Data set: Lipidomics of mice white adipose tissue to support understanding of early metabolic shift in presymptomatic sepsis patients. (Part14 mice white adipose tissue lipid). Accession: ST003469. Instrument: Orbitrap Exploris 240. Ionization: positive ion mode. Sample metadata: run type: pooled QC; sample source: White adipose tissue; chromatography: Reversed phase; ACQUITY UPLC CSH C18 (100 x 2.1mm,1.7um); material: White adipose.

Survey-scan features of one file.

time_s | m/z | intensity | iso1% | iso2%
33 | 243.183 | 4.5e7 | 29 | -
33 | 485.358 | 2.5e7 | 31 | 4
34 | 384.772 | 2.5e7 | 49 | -
34 | 202.180 | 5.3e7 | 11 | -
35 | 316.212 | 1.0e8 | 18 | -
35 | 300.217 | 1.2e7 | - | -
36 | 599.390 | 3.1e7 | 36 | -
36 | 221.111 | 4.2e8 | 13 | 4
37 | 238.099 | 3.7e9 | 15 | 32
37 | 207.057 | 1.9e8 | 13 | 32
37 | 220.089 | 1.3e8 | 13 | 27
37 | 240.080 | 8.6e6 | - | -
38 | 430.243 | 1.7e7 | 25 | -
39 | 202.078 | 5.3e7 | 12 | -
39 | 203.086 | 1.2e7 | - | -
43 | 205.079 | 1.0e8 | 11 | 5
43 | 471.073 | 1.4e7 | - | -
44 | 449.348 | 2.8e7 | 30 | -
44 | 393.286 | 1.4e7 | 21 | -
44 | 376.259 | 1.0e7 | 24 | -
45 | 460.269 | 1.8e8 | - | -
45 | 652.303 | 1.1e8 | 42 | 37
45 | 453.167 | 2.2e7 | 27 | 8
45 | 437.193 | 1.4e7 | 26 | -
45 | 415.211 | 1.1e9 | 26 | 4
45 | 488.300 | 4.7e8 | 30 | 6
45 | 432.238 | 3.4e8 | 27 | 5
45 | 846.442 | 7.2e7 | 61 | 18
45 | 474.285 | 5.7e7 | 31 | 5
45 | 281.138 | 2.8e7 | 17 | -
45 | 458.253 | 1.8e7 | 28 | -
45 | 295.118 | 1.6e7 | 16 | -
45 | 397.201 | 1.5e7 | 23 | -
47 | 461.273 | 5.2e7 | 19 | 3
47 | 250.119 | 1.9e7 | 11 | -
49 | 355.070 | 1.6e7 | 27 | 15
53 | 223.064 | 2.2e7 | - | -
65 | 297.082 | 2.9e8 | 20 | 14
65 | 223.064 | 2.0e8 | - | -
65 | 389.112 | 1.5e8 | 32 | 18
65 | 299.062 | 1.3e8 | 21 | 12
65 | 371.101 | 8.9e7 | 29 | 17
65 | 281.051 | 3.8e7 | - | -
65 | 225.043 | 3.4e7 | - | -
65 | 224.062 | 2.5e7 | 9 | 7
65 | 225.060 | 2.2e7 | - | -
65 | 355.070 | 2.1e7 | 25 | 15
65 | 202.078 | 1.1e7 | 18 | -
65 | 227.022 | 1.1e7 | - | -
66 | 520.340 | 9.8e6 | 30 | -
66 | 434.170 | 1.5e7 | 34 | 19
66 | 411.094 | 1.3e7 | 30 | 22
74 | 356.389 | 1.9e7 | 25 | 3
81 | 522.355 | 1.1e7 | 30 | 5
82 | 496.340 | 2.8e7 | 27 | 6
83 | 449.079 | 1.3e7 | 38 | 25
83 | 431.068 | 9.1e6 | 36 | 25
85 | 508.188 | 7.9e7 | 45 | -
85 | 501.087 | 1.4e7 | - | -
85 | 529.399 | 1.2e7 | 37 | -
86 | 463.130 | 9.1e8 | 42 | 26
86 | 371.101 | 5.0e8 | 30 | 18
86 | 297.082 | 4.3e8 | - | -
86 | 223.064 | 3.9e8 | - | -
86 | 445.120 | 3.6e8 | 40 | 23
86 | 299.062 | 2.0e8 | - | -
86 | 480.157 | 2.0e8 | 41 | 26
86 | 298.082 | 8.9e7 | - | -
86 | 355.070 | 7.0e7 | 30 | 20
86 | 299.078 | 6.2e7 | 14 | 4
86 | 281.051 | 6.0e7 | - | -
86 | 225.043 | 5.2e7 | - | -
86 | 224.062 | 4.5e7 | 8 | 9
86 | 300.061 | 4.1e7 | - | -
86 | 225.061 | 3.9e7 | - | -
86 | 467.125 | 2.5e7 | 20 | -
86 | 227.022 | 1.5e7 | - | -
86 | 282.051 | 1.2e7 | - | -
86 | 248.059 | 1.2e7 | - | -
86 | 207.032 | 8.8e6 | - | -
86 | 226.042 | 8.8e6 | - | -
87 | 202.078 | 3.9e7 | 12 | -
87 | 301.058 | 2.7e7 | 17 | -
87 | 429.089 | 2.2e7 | 41 | 28
87 | 203.086 | 8.8e6 | - | -
87 | 449.115 | 8.7e6 | 22 | -
87 | 604.363 | 1.1e7 | 34 | -
88 | 510.186 | 2.1e7 | 37 | 10
88 | 522.204 | 1.0e7 | 45 | 25
89 | 485.113 | 2.2e7 | 42 | 24
92 | 523.097 | 2.1e7 | 43 | 32
92 | 540.124 | 1.7e7 | 42 | 30
94 | 355.070 | 2.5e7 | 29 | 17
96 | 654.332 | 8.7e6 | 34 | 8
104 | 505.087 | 9.2e6 | 48 | 30
104 | 523.097 | 9.0e6 | 48 | 31
111 | 358.368 | 8.9e6 | 22 | 2
113 | 523.097 | 3.2e7 | 47 | 33
116 | 524.371 | 1.7e7 | 30 | 5
120 | 576.106 | 8.8e6 | - | -
121 | 559.131 | 1.9e7 | 52 | 46
121 | 554.176 | 2.0e9 | 50 | 34
121 | 537.149 | 4.5e8 | 50 | 34
121 | 519.139 | 1.8e8 | 51 | 34
121 | 355.070 | 1.6e8 | 32 | 20
121 | 223.064 | 1.1e8 | - | -
121 | 202.078 | 5.4e7 | 11 | -
121 | 297.082 | 2.9e7 | 16 | 12
121 | 299.062 | 2.6e7 | - | -
121 | 375.094 | 2.1e7 | 24 | -
121 | 203.086 | 1.3e7 | - | -
121 | 285.010 | 1.3e7 | - | -
121 | 224.063 | 1.1e7 | - | -
121 | 503.107 | 9.9e6 | - | -
121 | 227.022 | 9.8e6 | - | -
122 | 371.101 | 1.8e9 | 31 | 19
122 | 582.207 | 9.4e7 | 50 | -
122 | 445.120 | 3.2e7 | 41 | 27
122 | 225.043 | 2.5e7 | - | -
122 | 315.093 | 2.3e7 | 25 | 11
122 | 575.105 | 1.8e7 | - | -
122 | 281.052 | 1.5e7 | 21 | 15
123 | 585.205 | 1.3e7 | - | -
123 | 596.223 | 1.9e7 | 50 | 35
125 | 584.205 | 2.7e7 | - | -
125 | 284.331 | 1.2e7 | 23 | -
131 | 691.530 | 1.4e7 | 44 | 10
131 | 686.574 | 1.3e7 | 41 | 9
132 | 447.099 | 1.0e7 | 36 | 24
134 | 614.143 | 9.5e6 | 58 | 38
135 | 371.101 | 2.8e8 | 34 | 19
135 | 355.070 | 4.4e7 | 29 | 19
136 | 440.410 | 1.4e8 | 29 | 5
136 | 448.185 | 9.9e6 | 36 | 24
137 | 690.141 | 1.6e7 | 60 | 47
138 | 540.124 | 2.0e7 | 49 | 34
138 | 523.097 | 1.6e7 | 47 | 32
143 | 519.139 | 1.6e7 | 48 | 32
143 | 704.193 | 9.9e6 | 63 | 48
146 | 690.141 | 4.4e7 | 63 | 49
147 | 429.089 | 6.1e7 | 40 | 25
147 | 447.099 | 2.8e7 | 39 | 24
147 | 537.149 | 1.7e7 | 46 | 34
147 | 582.207 | 1.3e7 | 55 | 35
157 | 447.099 | 1.0e7 | 38 | 25
176 | 225.061 | 3.1e7 | - | -
176 | 429.089 | 1.3e7 | 39 | 36
176 | 359.028 | 9.5e6 | - | -
177 | 628.195 | 3.9e9 | 60 | 44
177 | 371.101 | 4.6e8 | 30 | 18
177 | 223.064 | 2.9e8 | - | -
177 | 611.168 | 1.9e8 | 54 | 40
177 | 593.158 | 1.2e8 | 61 | 37
177 | 355.070 | 8.2e7 | 29 | 18
177 | 202.078 | 6.7e7 | 12 | -
177 | 224.062 | 4.0e7 | 9 | -
177 | 299.062 | 1.7e7 | 29 | -
177 | 241.074 | 1.5e7 | - | -
177 | 445.120 | 1.4e8 | 40 | 26
177 | 656.226 | 7.5e7 | 62 | -
177 | 225.043 | 2.0e7 | - | -
177 | 649.124 | 1.9e7 | 50 | -
177 | 633.151 | 1.5e7 | 65 | -
177 | 659.225 | 1.4e7 | 41 | -
177 | 203.086 | 1.4e7 | - | -
177 | 285.010 | 1.3e7 | - | -
178 | 389.112 | 3.4e7 | 26 | -
178 | 596.157 | 1.8e7 | - | -
178 | 297.082 | 1.2e7 | - | -
178 | 630.125 | 1.1e7 | - | -
179 | 628.140 | 1.7e7 | - | -
179 | 671.243 | 1.1e7 | - | -
180 | 658.225 | 4.1e7 | - | -
181 | 670.242 | 1.6e7 | - | -
187 | 688.162 | 9.2e6 | 64 | 43
189 | 764.159 | 8.7e6 | 58 | 47
191 | 381.298 | 2.7e7 | 21 | 4
191 | 742.637 | 1.1e7 | 45 | 12
191 | 801.576 | 1.1e7 | 46 | 16
191 | 747.592 | 2.0e7 | 42 | 11
192 | 690.139 | 1.2e7 | 65 | 55
193 | 614.143 | 9.9e7 | 56 | 40
193 | 593.158 | 1.9e7 | 62 | 36
194 | 429.089 | 2.9e7 | 43 | 27
194 | 550.235 | 2.4e7 | 45 | 30
195 | 445.120 | 5.6e8 | 41 | 25
195 | 522.204 | 4.7e8 | 45 | 29
195 | 505.178 | 1.5e7 | 43 | 31
195 | 202.078 | 1.3e7 | 12 | -
195 | 449.115 | 1.2e7 | 24 | -
195 | 658.203 | 8.8e6 | 52 | 42
196 | 630.172 | 3.9e7 | 59 | 45
197 | 554.176 | 1.2e8 | 48 | 33
197 | 468.441 | 8.0e7 | 32 | 5
197 | 519.139 | 7.3e7 | 47 | 27
197 | 447.099 | 2.4e7 | 41 | 27
198 | 503.107 | 2.6e7 | 48 | 32
198 | 778.211 | 1.4e7 | 73 | 56
198 | 524.130 | 1.2e7 | 52 | 33
198 | 507.103 | 9.3e6 | 47 | 28
198 | 521.118 | 2.6e7 | 45 | 32
198 | 611.168 | 2.6e7 | 55 | 39
198 | 568.192 | 1.2e7 | 56 | 34
199 | 630.195 | 3.3e7 | - | -
199 | 656.226 | 1.0e7 | 62 | 36
201 | 371.316 | 1.9e7 | 24 | 4
207 | 371.101 | 9.8e7 | 31 | 18
207 | 478.178 | 8.6e7 | 42 | 25
207 | 297.082 | 1.7e7 | - | -
207 | 355.070 | 1.1e7 | 27 | 18
208 | 656.226 | 1.8e7 | 53 | 21
208 | 593.158 | 2.6e7 | 58 | -
208 | 431.068 | 2.3e7 | 39 | 25
208 | 521.118 | 2.1e7 | 53 | 28
208 | 611.168 | 9.8e6 | - | -
209 | 630.172 | 1.5e8 | 57 | 43
209 | 538.145 | 4.3e7 | 48 | 31
209 | 595.135 | 3.5e7 | 50 | 39
209 | 658.203 | 2.0e7 | 63 | 45
209 | 635.129 | 1.5e7 | 55 | 41
209 | 651.102 | 8.6e6 | 50 | 43
213 | 690.140 | 1.0e7 | 63 | 47
215 | 538.144 | 5.9e8 | 51 | 34
215 | 521.118 | 4.7e8 | 51 | 33
215 | 566.176 | 3.1e7 | 51 | 34
215 | 580.192 | 1.2e7 | 45 | 26
216 | 299.062 | 2.4e7 | - | -
216 | 223.064 | 1.2e7 | - | -
216 | 297.082 | 8.6e6 | - | -
219 | 478.178 | 9.6e6 | 40 | 26
219 | 355.070 | 8.8e6 | 29 | 19
223 | 532.391 | 2.8e7 | 36 | -
223 | 540.426 | 1.5e7 | 34 | -
225 | 758.275 | 2.8e7 | 71 | 46
225 | 744.262 | 1.7e7 | - | -
225 | 746.260 | 9.8e6 | 49 | -
226 | 702.213 | 6.1e9 | 67 | 51
226 | 445.120 | 1.2e8 | 41 | 24
226 | 667.177 | 1.1e8 | 68 | 46
226 | 371.101 | 1.0e8 | 33 | 17
226 | 685.187 | 6.8e7 | 56 | 54
226 | 223.064 | 5.1e7 | - | -
226 | 429.089 | 4.2e7 | 32 | 21
226 | 355.070 | 4.1e7 | 30 | 20
226 | 315.093 | 3.9e7 | 21 | 18
226 | 297.082 | 2.5e7 | 25 | 22
226 | 723.142 | 2.4e7 | 54 | 50
226 | 299.062 | 2.3e7 | 16 | -
226 | 707.169 | 2.2e7 | 72 | 79
226 | 463.131 | 2.1e7 | 45 | 31
226 | 359.028 | 2.0e7 | 39 | -
226 | 203.086 | 1.7e7 | - | -
226 | 225.043 | 1.4e7 | - | -
226 | 285.010 | 1.2e7 | - | -
226 | 519.139 | 1.0e7 | 53 | 45
226 | 268.978 | 1.0e7 | - | -
226 | 224.063 | 8.9e6 | - | -
227 | 730.245 | 1.3e8 | 63 | 56
227 | 202.078 | 6.8e7 | 11 | -
227 | 745.264 | 1.2e7 | - | -
227 | 703.150 | 2.6e7 | - | -
227 | 704.147 | 2.2e7 | - | -
228 | 593.158 | 4.5e7 | 52 | 33
229 | 628.195 | 3.4e7 | 51 | 38
239 | 688.162 | 8.9e7 | 61 | 49
243 | 822.147 | 1.4e7 | 76 | 67
244 | 669.155 | 2.2e7 | 62 | 47
244 | 732.222 | 1.9e7 | 64 | 47
244 | 706.193 | 1.4e7 | 45 | 22
244 | 760.254 | 8.8e6 | 70 | 51
247 | 852.230 | 1.1e7 | 79 | 74
249 | 667.177 | 9.8e7 | 65 | 48
249 | 595.137 | 2.6e7 | 58 | 38
249 | 730.245 | 1.7e7 | 69 | 47
249 | 706.212 | 1.4e7 | 37 | 8
249 | 505.086 | 1.1e7 | 52 | 28
250 | 596.223 | 1.3e9 | 56 | 38
250 | 519.139 | 1.9e8 | 48 | 33
250 | 371.101 | 1.4e7 | 33 | 19
250 | 503.108 | 1.2e7 | 52 | 31
250 | 299.062 | 1.1e7 | - | -
251 | 624.255 | 3.2e7 | 48 | 33
251 | 202.078 | 1.3e7 | 12 | -
253 | 822.147 | 1.1e7 | 78 | 68
254 | 642.211 | 1.9e7 | 57 | 41
257 | 730.245 | 1.4e7 | 69 | 52
257 | 667.177 | 1.2e7 | 63 | 46
257 | 685.187 | 1.2e7 | 63 | 48
262 | 762.180 | 2.6e8 | 71 | 57
262 | 790.212 | 1.5e7 | 76 | 62
264 | 822.147 | 1.6e7 | 77 | 70
266 | 727.143 | 8.8e6 | 66 | 59
267 | 780.191 | 1.9e7 | 73 | 57
267 | 667.177 | 1.8e7 | 65 | 55
269 | 552.197 | 2.1e8 | 53 | 35
269 | 371.101 | 4.2e7 | 30 | 18
269 | 445.120 | 1.6e7 | 40 | 24
275 | 640.195 | 1.7e7 | 60 | 37
275 | 612.163 | 9.5e8 | 57 | 44
275 | 595.137 | 5.0e7 | 57 | 40
275 | 299.062 | 9.3e6 | - | -
283 | 714.507 | 1.4e7 | 51 | 11
284 | 552.197 | 7.2e7 | 48 | 32
285 | 445.120 | 2.5e7 | - | -
285 | 833.295 | 3.4e7 | - | -
285 | 818.281 | 2.2e7 | - | -
287 | 741.195 | 8.8e7 | - | -
287 | 777.307 | 1.6e7 | - | -
287 | 203.086 | 1.4e7 | - | -
287 | 446.121 | 1.0e7 | - | -
287 | 285.010 | 9.0e6 | - | -
287 | 371.101 | 3.6e7 | 34 | 23
287 | 355.070 | 3.2e7 | 32 | 20
287 | 299.062 | 2.7e7 | 18 | -
287 | 797.161 | 2.6e7 | 68 | 68
287 | 781.187 | 2.5e7 | 78 | 62
287 | 808.261 | 1.1e7 | 41 | -
287 | 803.245 | 9.3e6 | - | -
288 | 776.233 | 5.3e9 | 72 | 60
288 | 202.078 | 5.7e7 | 10 | -
288 | 359.028 | 1.4e7 | - | -
288 | 429.088 | 1.3e7 | 35 | 33
288 | 389.112 | 1.2e7 | 43 | 24
288 | 503.107 | 1.0e7 | - | -
288 | 225.043 | 1.0e7 | - | -
288 | 804.264 | 8.0e7 | 67 | 57
288 | 742.196 | 5.9e7 | - | -
288 | 743.194 | 4.6e7 | 50 | -
288 | 223.064 | 1.0e7 | - | -
290 | 834.294 | 2.7e7 | 54 | 24
290 | 832.295 | 4.8e7 | - | -
290 | 819.284 | 1.5e7 | 70 | -
291 | 670.468 | 1.9e7 | 41 | -
292 | 726.530 | 1.6e7 | 59 | 16
294 | 552.197 | 4.0e7 | 48 | 31
297 | 762.180 | 3.4e8 | 72 | 58
297 | 745.154 | 1.5e7 | 71 | 59
298 | 702.214 | 1.8e7 | 65 | 48
299 | 790.211 | 1.3e7 | 77 | 60
299 | 836.199 | 2.5e7 | 73 | 60
302 | 519.139 | 1.7e7 | 48 | 29
303 | 568.457 | 1.2e7 | 35 | 9
317 | 669.155 | 1.3e7 | 63 | 50
318 | 686.182 | 3.5e7 | 70 | 51
319 | 767.135 | 9.2e6 | 62 | 57
320 | 762.180 | 3.5e8 | 70 | 58
320 | 804.226 | 1.2e7 | 77 | 54
320 | 783.109 | 1.0e7 | 65 | 63
321 | 790.211 | 3.5e7 | 74 | 57
322 | 612.200 | 9.9e6 | 55 | 38
327 | 698.274 | 3.2e7 | 62 | 43
328 | 670.242 | 1.6e9 | 62 | 47
328 | 593.158 | 5.5e7 | 54 | 39
328 | 912.197 | 3.0e7 | 80 | 74
328 | 355.070 | 1.5e7 | 33 | 18
328 | 202.078 | 1.4e7 | 11 | -
328 | 712.291 | 8.6e6 | 62 | 49
330 | 716.229 | 1.5e7 | 61 | 48
335 | 790.212 | 2.1e7 | 72 | 54
335 | 818.242 | 1.1e7 | 74 | 54
335 | 762.180 | 8.2e7 | 68 | 57
342 | 912.197 | 4.5e7 | 81 | 74
342 | 612.200 | 1.3e7 | 57 | 39
342 | 968.260 | 1.2e7 | 92 | 81
342 | 940.228 | 1.2e7 | 85 | 74
347 | 686.182 | 6.1e8 | 65 | 50
347 | 742.244 | 4.7e7 | 71 | 54
348 | 836.199 | 3.7e7 | 78 | 65
348 | 714.214 | 9.8e6 | 62 | 47
351 | 940.228 | 2.3e7 | 83 | 74
352 | 912.197 | 7.4e7 | 83 | 76
354 | 968.260 | 2.5e7 | 83 | 74
355 | 626.215 | 3.8e8 | 60 | 45
355 | 371.101 | 2.0e7 | 30 | 20
355 | 654.247 | 1.9e7 | 60 | 42
361 | 762.180 | 8.9e7 | 71 | 59
361 | 790.212 | 1.0e7 | 77 | 62
362 | 593.158 | 3.7e7 | 56 | 42
362 | 756.554 | 1.2e7 | 47 | 13
362 | 670.242 | 1.1e7 | 58 | -
367 | 702.214 | 3.9e7 | 65 | 53
367 | 686.186 | 1.8e7 | - | -
367 | 685.187 | 2.2e7 | - | -
367 | 687.185 | 1.4e7 | 50 | 26
367 | 595.136 | 1.3e7 | 57 | 36
367 | 806.570 | 9.9e6 | 53 | 18
369 | 892.300 | 2.1e7 | 85 | -
369 | 910.312 | 1.1e7 | 41 | -
370 | 878.283 | 6.2e7 | 83 | 75
370 | 203.086 | 1.2e7 | - | -
370 | 851.335 | 1.6e7 | - | -
371 | 850.252 | 4.4e9 | 81 | 71
371 | 815.214 | 3.9e7 | - | -
371 | 355.070 | 3.2e7 | 30 | 17
371 | 851.360 | 2.4e7 | 80 | 44
371 | 359.029 | 1.4e7 | 40 | 20
371 | 445.120 | 1.3e7 | 44 | 24
371 | 857.203 | 1.3e7 | 51 | 34
371 | 882.280 | 1.3e7 | 40 | -
371 | 268.978 | 1.1e7 | - | -
